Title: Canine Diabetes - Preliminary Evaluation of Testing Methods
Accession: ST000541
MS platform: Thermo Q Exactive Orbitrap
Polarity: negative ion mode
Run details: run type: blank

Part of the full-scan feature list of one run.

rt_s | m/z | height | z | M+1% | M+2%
749 | 98.0356 | 2.3e4 | - | - | -
749 | 90.9332 | 7.5e4 | - | - | -
749 | 166.0620 | 2.1e4 | - | - | -
750 | 133.0519 | 5.7e4 | - | - | -
750 | 147.0675 | 2.8e4 | - | - | -
750 | 177.0780 | 2.0e4 | - | - | -
750 | 93.0074 | 1.1e5 | - | - | -
750 | 368.9763 | 3.4e4 | - | - | -
750 | 377.1574 | 2.5e4 | - | - | -
751 | 315.2537 | 4.6e4 | 1 | 21 | -
755 | 189.0778 | 2.3e4 | - | - | -
756 | 307.1161 | 6.1e4 | - | - | -
756 | 195.1388 | 4.7e4 | - | - | -
756 | 116.8950 | 2.1e4 | - | - | -
757 | 93.0073 | 1.1e5 | - | - | -
758 | 300.0667 | 4.9e4 | 1 | 22 | -
758 | 290.0381 | 3.7e4 | 1 | 21 | 35
758 | 319.0693 | 2.4e4 | - | - | -
758 | 154.0621 | 2.2e4 | - | - | -
759 | 271.0641 | 3.2e4 | - | - | -
759 | 211.0360 | 2.1e4 | - | - | -
759 | 276.0223 | 3.2e4 | - | - | -
759 | 257.0485 | 5.2e4 | - | - | -
759 | 286.0511 | 3.8e4 | 1 | 31 | -
760 | 215.1650 | 3.2e4 | - | - | -
761 | 379.1736 | 4.0e4 | - | - | -
761 | 88.9876 | 1.1e5 | - | - | -
761 | 172.0629 | 2.2e4 | - | - | -
761 | 84.0085 | 3.0e4 | - | - | -
762 | 90.9332 | 7.5e4 | - | - | -
762 | 383.2413 | 2.1e4 | - | - | -
763 | 197.1180 | 2.5e4 | - | - | -
763 | 179.0572 | 2.1e4 | - | - | -
763 | 239.1287 | 9.2e4 | 1 | 13 | -
764 | 90.9814 | 4.0e4 | - | - | -
764 | 257.2119 | 2.5e4 | - | - | -
765 | 189.0780 | 2.3e4 | - | - | -
765 | 202.0734 | 2.2e4 | - | - | -
765 | 346.9741 | 3.1e4 | - | - | -
765 | 171.9469 | 2.9e4 | - | - | -
765 | 441.1059 | 4.5e4 | 1 | 31 | 43
765 | 413.9696 | 3.2e4 | - | - | -
765 | 439.1054 | 2.9e4 | - | - | -
765 | 223.9087 | 2.2e4 | - | - | -
766 | 393.1006 | 1.1e5 | 1 | 29 | -
766 | 329.1521 | 1.1e5 | 1 | 20 | 32
766 | 351.1340 | 6.2e4 | 1 | 18 | 27
766 | 429.1508 | 5.5e4 | 1 | 32 | -
766 | 193.1594 | 3.3e4 | - | - | -
766 | 423.1336 | 3.1e4 | - | - | -
766 | 164.8971 | 7.3e4 | - | - | -
766 | 422.1037 | 3.6e4 | 1 | 37 | -
766 | 412.0748 | 3.0e4 | 1 | 43 | 44
766 | 177.9030 | 2.7e4 | - | - | -
766 | 147.9469 | 2.6e4 | - | - | -
766 | 383.2415 | 4.7e4 | 1 | 26 | -
766 | 351.2299 | 2.4e4 | - | - | -
767 | 176.8432 | 2.2e4 | - | - | -
767 | 396.0003 | 3.6e4 | 1 | 39 | -
767 | 359.0840 | 2.4e4 | 1 | 39 | -
767 | 349.0545 | 2.1e4 | - | - | -
767 | 165.0780 | 2.2e4 | - | - | -
767 | 413.0026 | 2.1e4 | - | - | -
768 | 183.1388 | 3.5e4 | - | - | -
769 | 90.9332 | 8.0e4 | - | - | -
770 | 90.9800 | 4.5e4 | - | - | -
770 | 116.8947 | 2.9e4 | - | - | -
770 | 335.0511 | 2.4e4 | - | - | -
770 | 84.0279 | 2.3e4 | - | - | -
772 | 90.0095 | 2.3e4 | - | - | -
772 | 90.9332 | 7.0e4 | - | - | -
772 | 144.9429 | 3.7e4 | - | - | -
772 | 134.0724 | 2.7e4 | - | - | -
773 | 214.0508 | 3.8e4 | - | - | -
774 | 249.1494 | 5.2e4 | - | - | -
774 | 90.9803 | 4.2e4 | - | - | -
774 | 116.8952 | 3.2e4 | - | - | -
774 | 191.9309 | 3.1e4 | - | - | -
774 | 205.8395 | 3.0e4 | - | - | -
775 | 229.1808 | 2.9e4 | - | - | -
775 | 100.9264 | 3.2e4 | - | - | -
775 | 207.8365 | 2.8e4 | - | - | -
776 | 249.1129 | 1.2e5 | 1 | 15 | -
776 | 263.1650 | 9.4e4 | 1 | 21 | -
776 | 186.0784 | 3.2e4 | - | - | -
776 | 160.0628 | 2.4e4 | - | - | -
776 | 162.0672 | 2.2e4 | - | - | -
776 | 112.9986 | 1.1e5 | - | - | -
776 | 172.0284 | 2.2e4 | - | - | -
777 | 116.8944 | 3.5e4 | - | - | -
777 | 285.2070 | 5.8e4 | 1 | 23 | -
777 | 415.1786 | 3.0e4 | - | - | -
777 | 373.2123 | 2.9e4 | - | - | -
777 | 351.2304 | 8.9e4 | 1 | 22 | 42
777 | 451.2286 | 3.0e4 | - | - | -
777 | 189.9216 | 2.6e4 | - | - | -
778 | 213.8798 | 3.9e4 | - | - | -
778 | 120.9076 | 5.2e4 | - | - | -
778 | 130.9361 | 4.2e4 | - | - | -
779 | 90.9332 | 8.2e4 | - | - | -
780 | 116.8962 | 3.4e4 | - | - | -
781 | 161.9028 | 3.4e4 | - | - | -
781 | 243.1962 | 3.2e4 | - | - | -
781 | 91.0261 | 4.5e4 | - | - | -
781 | 84.0279 | 3.5e4 | - | - | -
781 | 90.0094 | 4.1e4 | - | - | -
781 | 194.9735 | 3.4e4 | - | - | -
781 | 99.0198 | 3.1e4 | - | - | -
781 | 98.0356 | 2.7e4 | - | - | -
781 | 193.0729 | 2.0e4 | - | - | -
782 | 100.9264 | 3.1e4 | - | - | -
782 | 90.9797 | 4.2e4 | - | - | -
782 | 116.8948 | 3.7e4 | - | - | -
782 | 166.8944 | 2.4e4 | - | - | -
782 | 250.8871 | 2.2e4 | - | - | -
783 | 144.0566 | 2.2e4 | - | - | -
783 | 160.0516 | 2.1e4 | - | - | -
783 | 112.9986 | 1.2e5 | - | - | -
783 | 146.0359 | 2.2e4 | - | - | -
783 | 172.0283 | 2.1e4 | - | - | -
783 | 121.9046 | 1.3e5 | - | - | -
783 | 118.9236 | 1.1e5 | - | - | -
784 | 150.8895 | 2.6e4 | - | - | -
785 | 184.0626 | 2.1e4 | - | - | -
785 | 116.8964 | 4.0e4 | - | - | -
785 | 127.9419 | 2.2e4 | - | - | -
785 | 271.2279 | 2.4e4 | - | - | -
786 | 313.2382 | 6.0e4 | 1 | 20 | -
786 | 112.0516 | 2.2e4 | - | - | -
786 | 90.9332 | 8.6e4 | - | - | -
786 | 90.9802 | 4.6e4 | - | - | -
787 | 112.9986 | 1.1e5 | - | - | -
787 | 117.9131 | 2.3e4 | - | - | -
788 | 361.1631 | 7.0e4 | - | - | -
788 | 339.1812 | 2.9e4 | - | - | -
788 | 266.1508 | 3.9e4 | - | - | -
789 | 96.9597 | 3.7e4 | - | - | -
789 | 144.9421 | 3.6e4 | - | - | -
789 | 229.9158 | 2.8e4 | - | - | -
789 | 112.0153 | 2.1e4 | - | - | -
789 | 174.9260 | 6.9e4 | - | - | -
790 | 85.9460 | 2.3e4 | - | - | -
790 | 371.2435 | 2.7e4 | - | - | -
791 | 297.1527 | 8.2e4 | 1 | 20 | -
791 | 266.1030 | 6.7e4 | - | - | -
792 | 171.9317 | 3.5e4 | - | - | -
794 | 377.1058 | 2.6e4 | - | - | -
794 | 406.1085 | 2.5e4 | - | - | -
794 | 88.0036 | 9.0e4 | - | - | -
795 | 98.9389 | 9.0e4 | - | - | -
795 | 347.1994 | 2.9e4 | - | - | -
795 | 116.9634 | 4.6e4 | - | - | -
795 | 184.0627 | 3.2e4 | - | - | -
795 | 155.0362 | 2.6e4 | - | - | -
796 | 193.0729 | 2.1e4 | - | - | -
796 | 313.2382 | 6.5e4 | 1 | 24 | -
796 | 239.0678 | 4.6e4 | - | - | -
797 | 168.0777 | 2.1e4 | - | - | -
797 | 271.2278 | 4.7e4 | - | - | -
798 | 116.8947 | 5.3e4 | - | - | -
798 | 240.9107 | 3.2e4 | - | - | -
799 | 362.8751 | 6.4e4 | - | - | -
800 | 300.0668 | 5.4e4 | 1 | 23 | -
800 | 271.0641 | 5.8e4 | - | - | -
800 | 116.8945 | 5.3e4 | - | - | -
800 | 290.0380 | 4.1e4 | - | - | -
800 | 90.9799 | 3.8e4 | - | - | -
801 | 152.9254 | 2.6e4 | - | - | -
802 | 271.2277 | 2.1e4 | - | - | -
803 | 151.0624 | 2.6e4 | - | - | -
804 | 257.9189 | 2.6e4 | - | - | -
804 | 98.0356 | 3.0e4 | - | - | -
805 | 299.2227 | 3.6e4 | - | - | -
805 | 90.9332 | 8.6e4 | - | - | -
805 | 116.8967 | 6.6e4 | - | - | -
806 | 269.1309 | 1.0e5 | - | - | -
807 | 90.9804 | 4.4e4 | - | - | -
807 | 87.0083 | 1.4e5 | - | - | -
809 | 271.2277 | 2.5e4 | - | - | -
811 | 101.9410 | 5.0e4 | - | - | -
811 | 135.9026 | 2.7e4 | - | - | -
811 | 340.8587 | 2.0e4 | - | - | -
811 | 246.8861 | 4.6e4 | - | - | -
811 | 90.9801 | 4.2e4 | - | - | -
811 | 528.0979 | 2.2e4 | - | - | -
812 | 98.9389 | 1.1e5 | - | - | -
812 | 116.8943 | 6.7e4 | - | - | -
812 | 309.1737 | 8.0e4 | - | - | -
812 | 345.1317 | 6.5e4 | 1 | 25 | -
813 | 221.9027 | 2.8e4 | - | - | -
813 | 116.9633 | 6.4e4 | - | - | -
814 | 232.9321 | 6.2e4 | - | - | -
814 | 96.9693 | 1.1e5 | - | - | -
814 | 116.7960 | 2.2e4 | - | - | -
815 | 110.0440 | 3.1e4 | - | - | -
815 | 173.0467 | 2.8e4 | - | - | -
815 | 94.0406 | 2.2e4 | - | - | -
815 | 86.0244 | 2.2e4 | - | - | -
815 | 108.0395 | 2.2e4 | - | - | -
816 | 72.9925 | 2.4e4 | - | - | -
